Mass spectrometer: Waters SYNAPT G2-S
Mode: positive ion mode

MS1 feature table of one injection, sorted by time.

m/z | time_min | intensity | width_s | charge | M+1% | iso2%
801.245 | 0.31 | 1.6e3 | 15 | - | - | -
530.526 | 0.43 | 6.2e2 | 12 | - | - | -
169.133 | 0.48 | 5.7e2 | 25 | - | - | -
423.198 | 0.57 | 1.3e3 | 4 | - | - | -
429.085 | 0.57 | 6.4e2 | 5 | - | - | -
237.148 | 0.59 | 2.8e3 | 3 | - | - | -
224.165 | 0.59 | 1.1e3 | 11 | - | - | -
195.065 | 0.59 | 1.0e3 | 5 | - | - | -
253.047 | 0.59 | 9.6e2 | 5 | - | - | -
209.081 | 0.59 | 6.3e2 | 5 | - | - | -
820.736 | 0.59 | 5.4e2 | 5 | - | - | -
207.138 | 0.61 | 2.8e3 | 6 | - | - | -
229.016 | 0.61 | 2.8e3 | 5 | - | - | -
233.139 | 0.61 | 2.7e3 | 4 | - | - | -
158.095 | 0.61 | 2.1e3 | 4 | - | - | -
181.049 | 0.61 | 8.2e2 | 4 | - | - | -
279.231 | 0.61 | 6.3e2 | 7 | - | - | -
139.112 | 0.63 | 1.9e3 | 5 | - | - | -
242.057 | 0.63 | 1.5e3 | 9 | - | - | -
212.107 | 0.63 | 1.3e3 | 5 | - | - | -
107.085 | 0.64 | 3.1e3 | 6 | - | - | -
125.096 | 0.64 | 2.3e3 | 8 | - | - | -
197.059 | 0.64 | 1.3e3 | 7 | - | - | -
206.154 | 0.64 | 1.2e3 | 4 | - | - | -
166.122 | 0.64 | 9.3e2 | 4 | - | - | -
153.070 | 0.64 | 8.2e2 | 6 | - | - | -
192.080 | 0.64 | 7.2e2 | 6 | - | - | -
204.102 | 0.66 | 2.9e3 | 5 | - | - | -
195.100 | 0.66 | 2.6e3 | 5 | - | - | -
252.161 | 0.66 | 2.3e3 | 5 | - | - | -
351.179 | 0.66 | 2.2e3 | 4 | - | - | -
263.127 | 0.66 | 2.0e3 | 6 | - | - | -
165.127 | 0.66 | 1.9e3 | 4 | - | - | -
155.070 | 0.66 | 1.3e3 | 3 | - | - | -
220.133 | 0.66 | 1.1e3 | 7 | - | - | -
319.226 | 0.66 | 7.6e2 | 8 | - | - | -
119.049 | 0.66 | 7.5e2 | 5 | - | - | -
171.080 | 0.66 | 6.2e2 | 7 | - | - | -
227.118 | 0.68 | 2.9e3 | 6 | - | - | -
124.076 | 0.68 | 2.6e3 | 12 | - | - | -
265.142 | 0.68 | 2.3e3 | 6 | - | - | -
194.117 | 0.68 | 2.3e3 | 5 | - | - | -
283.152 | 0.68 | 2.2e3 | 6 | - | - | -
228.102 | 0.68 | 2.1e3 | 6 | - | - | -
317.174 | 0.68 | 2.1e3 | 7 | - | - | -
275.091 | 0.68 | 2.0e3 | 6 | - | - | -
159.092 | 0.68 | 1.9e3 | 5 | - | - | -
179.118 | 0.68 | 1.9e3 | 10 | - | - | -
215.070 | 0.68 | 1.9e3 | 5 | - | - | -
237.111 | 0.68 | 1.8e3 | 5 | - | - | -
275.165 | 0.68 | 1.6e3 | 8 | - | - | -
222.149 | 0.68 | 1.5e3 | 4 | - | - | -
215.118 | 0.68 | 1.5e3 | 7 | - | - | -
365.195 | 0.68 | 1.5e3 | 6 | - | - | -
361.201 | 0.68 | 1.3e3 | 7 | - | - | -
221.081 | 0.68 | 1.3e3 | 7 | - | - | -
153.127 | 0.68 | 1.2e3 | 5 | - | - | -
147.092 | 0.68 | 1.1e3 | 7 | - | - | -
319.191 | 0.68 | 1.0e3 | 11 | - | - | -
157.101 | 0.68 | 1.0e3 | 4 | - | - | -
175.075 | 0.68 | 9.6e2 | 10 | - | - | -
205.086 | 0.68 | 9.2e2 | 8 | - | - | -
281.052 | 0.68 | 9.2e2 | 9 | - | - | -
209.115 | 0.68 | 9.0e2 | 4 | - | - | -
294.242 | 0.68 | 8.9e2 | 5 | - | - | -
189.091 | 0.68 | 8.7e2 | 7 | - | - | -
203.106 | 0.68 | 8.6e2 | 7 | - | - | -
277.216 | 0.68 | 8.5e2 | 7 | - | - | -
234.111 | 0.68 | 8.4e2 | 6 | - | - | -
257.155 | 0.68 | 6.9e2 | 6 | - | - | -
216.102 | 0.68 | 6.7e2 | 7 | - | - | -
169.065 | 0.68 | 6.4e2 | 6 | - | - | -
159.080 | 0.68 | 6.3e2 | 6 | - | - | -
138.091 | 0.69 | 2.3e3 | 10 | - | - | -
192.102 | 0.69 | 2.3e3 | 20 | - | - | -
236.129 | 0.69 | 1.3e3 | 15 | - | - | -
213.112 | 0.69 | 1.3e3 | 4 | - | - | -
133.052 | 0.71 | 2.8e3 | 6 | - | - | -
151.086 | 0.71 | 2.3e3 | 7 | - | - | -
117.056 | 0.71 | 1.2e3 | 8 | - | - | -
145.029 | 0.73 | 2.3e3 | 7 | - | - | -
347.185 | 0.73 | 2.2e3 | 13 | - | - | -
186.057 | 0.73 | 1.2e3 | 17 | - | - | -
284.331 | 0.75 | 3.0e3 | 4 | - | - | -
136.075 | 0.75 | 2.5e3 | 5 | - | - | -
281.137 | 0.75 | 1.2e3 | 8 | - | - | -
211.094 | 0.75 | 1.1e3 | 5 | - | - | -
179.154 | 0.76 | 2.9e3 | 4 | - | - | -
195.149 | 0.76 | 2.8e3 | 6 | - | - | -
195.113 | 0.76 | 2.6e3 | 7 | - | - | -
180.101 | 0.76 | 2.6e3 | 9 | - | - | -
123.091 | 0.76 | 2.4e3 | 7 | - | - | -
345.170 | 0.76 | 1.9e3 | 5 | - | - | -
175.087 | 0.76 | 1.8e3 | 9 | - | - | -
194.081 | 0.76 | 1.6e3 | 10 | - | - | -
126.091 | 0.76 | 1.5e3 | 9 | - | - | -
249.123 | 0.76 | 1.4e3 | 8 | - | - | -
168.102 | 0.76 | 1.4e3 | 17 | - | - | -
226.107 | 0.76 | 1.1e3 | 35 | - | - | -
222.112 | 0.76 | 1.0e3 | 16 | - | - | -
